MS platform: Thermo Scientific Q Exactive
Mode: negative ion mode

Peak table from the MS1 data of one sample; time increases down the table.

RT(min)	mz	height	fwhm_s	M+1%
7.59	308.080	1.2e5	17	-
7.59	279.035	8.7e4	9	-
7.59	156.998	8.2e4	112	-
7.59	372.022	6.4e4	18	-
7.59	657.124	5.1e4	12	-
7.60	92.034	5.0e4	26	-
7.61	236.988	2.1e5	9	-
7.61	122.025	1.1e5	21	-
7.61	293.176	8.2e4	186	-
7.61	100.004	7.6e4	47	-
7.61	344.032	5.7e4	11	-
7.61	91.031	3.4e4	9	-
7.62	272.089	2.1e5	14	-
7.62	304.061	1.2e5	15	-
7.62	410.061	9.8e4	19	-
7.62	307.075	7.7e4	10	-
7.62	235.991	6.4e4	8	-
7.62	305.045	4.1e4	12	-
7.62	217.992	4.0e4	11	-
7.62	404.044	3.2e4	15	-
7.63	141.070	2.6e5	2	-
7.63	321.087	1.8e5	17	-
7.64	140.963	3.2e5	6	-
7.64	118.014	2.2e5	12	-
7.64	350.040	2.0e5	18	12
7.64	90.028	5.2e4	23	-
7.65	72.993	1.5e5	14	-
7.65	679.106	6.2e4	12	-
7.65	159.010	5.5e4	9	-
7.65	288.066	4.6e4	14	-
7.65	224.067	4.4e4	15	-
7.65	184.098	4.1e4	119	-
7.65	111.947	3.4e4	20	-
7.65	196.073	3.1e4	75	-
7.66	141.071	3.3e5	8	-
7.66	95.952	9.0e4	21	-
7.66	136.075	4.8e4	8	-
7.67	132.964	2.0e5	3	-
7.67	305.056	3.4e4	15	-
7.67	257.139	3.3e4	186	-
7.68	307.073	7.0e4	15	-
7.69	403.555	9.2e4	8	-
7.70	141.071	2.8e5	3	-
7.70	79.957	1.3e5	30	-
7.71	410.563	5.0e4	10	65
7.73	140.963	3.3e5	4	-
7.73	432.043	7.1e4	24	-
7.73	117.010	5.0e4	4	-
7.73	105.960	4.3e4	135	-
7.73	247.971	3.1e4	24	-
7.74	83.000	4.5e4	5	-
7.75	141.070	3.3e5	5	-
7.75	133.063	2.7e5	5	-
7.75	132.965	2.0e5	4	-
7.76	88.040	1.1e5	32	-
7.76	123.946	7.4e4	10	-
7.76	125.945	5.6e4	5	-
7.77	135.040	8.1e4	19	-
7.78	123.858	7.4e4	11	-
7.79	306.248	3.7e4	12	-
7.82	140.964	2.9e5	7	-
7.82	267.066	3.6e4	5	-
7.84	141.071	3.2e5	5	-
7.84	123.946	7.4e4	14	-
7.87	132.965	8.6e4	6	-
7.91	141.071	3.0e5	2	-
7.91	142.051	5.5e4	24	-
7.92	140.963	3.1e5	5	-
7.93	182.043	4.6e4	12	-
7.96	225.796	9.0e4	44	-
7.97	112.041	8.9e4	75	-
7.99	123.858	6.2e4	10	-
7.99	133.064	4.7e4	10	-
7.99	125.855	4.6e4	9	-
8.02	83.001	4.4e4	9	-
8.02	394.135	3.3e4	11	-
8.03	157.871	5.9e4	49	-
8.04	140.963	3.3e5	12	-
8.04	223.798	1.6e5	44	-
8.06	101.981	3.1e4	58	-
8.07	221.800	1.5e5	45	-
8.07	159.869	4.3e4	46	-
8.08	157.872	1.3e5	47	-
8.09	155.874	3.1e5	49	-
8.12	125.855	4.7e4	5	-
8.12	83.001	4.4e4	5	-
8.12	132.966	3.4e4	7	-
8.14	204.970	1.2e5	91	-
8.15	286.974	6.2e4	81	-
8.16	141.071	3.2e5	12	-
8.16	178.815	3.0e4	48	-
8.17	140.963	3.3e5	2	-
8.18	242.176	8.3e4	151	-
8.19	226.801	8.6e4	50	-
8.20	270.942	5.2e4	58	-
8.21	140.963	3.4e5	4	-
8.22	175.036	3.1e4	5	-
8.23	328.984	4.3e4	40	-
8.23	243.027	3.1e4	8	-
8.24	141.071	3.5e5	4	-
8.24	84.028	1.3e5	187	-
8.24	302.533	5.4e4	8	-
8.25	219.562	4.0e4	5	-
8.25	84.022	3.0e4	53	-
8.26	123.859	4.8e4	4	-
8.27	141.071	3.6e5	4	5
8.27	606.074	1.8e5	7	-
8.27	413.123	7.6e4	5	-
8.27	383.052	7.4e4	6	-
8.27	123.946	7.3e4	18	-
8.27	83.049	5.8e4	6	-
8.27	125.945	5.7e4	22	-
8.28	206.058	7.2e4	4	-
8.28	247.843	4.6e4	27	-
8.28	121.072	3.1e4	83	-
8.29	403.555	2.8e5	5	-
8.29	245.103	6.0e4	129	-
8.29	291.145	5.1e4	107	-
8.29	245.845	4.8e4	47	-
8.30	179.038	1.6e5	13	-
8.30	404.057	6.4e4	7	-
8.30	122.061	3.4e4	88	-
8.30	253.086	3.1e4	10	-
8.30	303.145	3.1e4	153	-
8.31	141.070	2.1e5	3	-
8.31	106.041	1.3e5	84	-
8.31	304.115	1.1e5	7	15
8.31	335.065	3.9e4	8	-
8.32	123.858	7.3e4	6	-
8.32	125.855	5.7e4	6	-
8.33	151.026	7.1e4	59	-
8.33	213.077	4.7e4	193	-
8.34	173.956	2.5e5	55	-
8.34	136.862	5.8e4	44	-
8.34	203.067	3.2e4	7	-
8.34	310.935	3.1e4	44	-
8.34	283.028	3.1e4	52	-
8.35	141.071	2.7e5	3	-
8.36	140.963	3.5e5	3	-
8.36	182.922	5.3e4	26	-
8.37	96.929	7.7e4	8	-
8.37	235.974	5.0e4	56	-
8.38	270.003	1.7e5	59	-
8.38	238.877	4.7e4	43	-
8.39	134.865	3.4e5	52	-
8.39	200.945	2.4e5	8	-
8.39	224.803	1.8e5	57	-
8.39	136.863	1.8e5	48	-
8.39	180.923	1.4e5	30	-
8.39	260.873	5.0e4	5	-
8.39	97.959	4.7e4	6	-
8.39	236.879	4.6e4	54	-
8.39	276.931	3.8e4	15	-
8.39	138.860	3.5e4	38	-
8.39	156.912	3.4e4	33	-
8.39	155.065	3.0e4	13	-
8.40	141.071	3.5e5	5	-
8.40	98.956	2.9e5	6	-
8.40	134.866	2.1e5	54	-
8.40	178.963	1.5e5	7	-
8.40	282.948	8.3e4	11	-
8.40	216.909	7.3e4	4	-
8.40	118.942	7.1e4	7	-
8.40	98.964	4.6e4	6	-
8.40	238.891	3.9e4	5	-
8.40	194.928	3.5e4	5	-
8.41	123.946	6.7e4	5	-
8.41	83.049	5.2e4	17	-
8.41	125.945	5.2e4	19	-
8.43	78.959	2.7e5	12	-
8.43	140.963	2.6e5	4	-
8.44	149.945	2.9e5	55	-
8.45	110.985	2.9e5	10	-
8.46	103.957	1.9e5	57	-
8.46	271.998	7.0e4	52	-
8.46	189.052	5.5e4	8	-
8.47	125.855	4.6e4	16	-
8.48	123.858	5.8e4	5	-
8.48	217.108	4.8e4	53	-
8.49	105.955	9.0e4	45	-
8.50	613.140	3.7e4	7	-
8.53	140.963	3.3e5	6	5
8.54	141.071	3.2e5	9	5
8.54	120.020	3.2e4	52	-
8.56	92.025	6.0e4	66	-
8.60	383.052	2.0e5	7	-
8.60	393.541	3.5e4	7	-
8.61	219.562	7.7e4	5	-
8.61	766.107	4.4e4	7	-
8.61	347.059	4.2e4	10	-
8.62	440.132	3.2e4	6	-
8.63	174.016	3.5e5	9	-
8.63	171.006	2.2e5	9	-
8.63	302.533	8.8e4	7	23
8.63	213.015	4.6e4	73	-
8.63	612.094	3.8e4	5	-
8.64	628.056	6.0e4	6	-
8.65	175.025	6.3e4	10	-
8.65	83.001	4.7e4	13	-
8.66	140.963	3.1e5	7	-
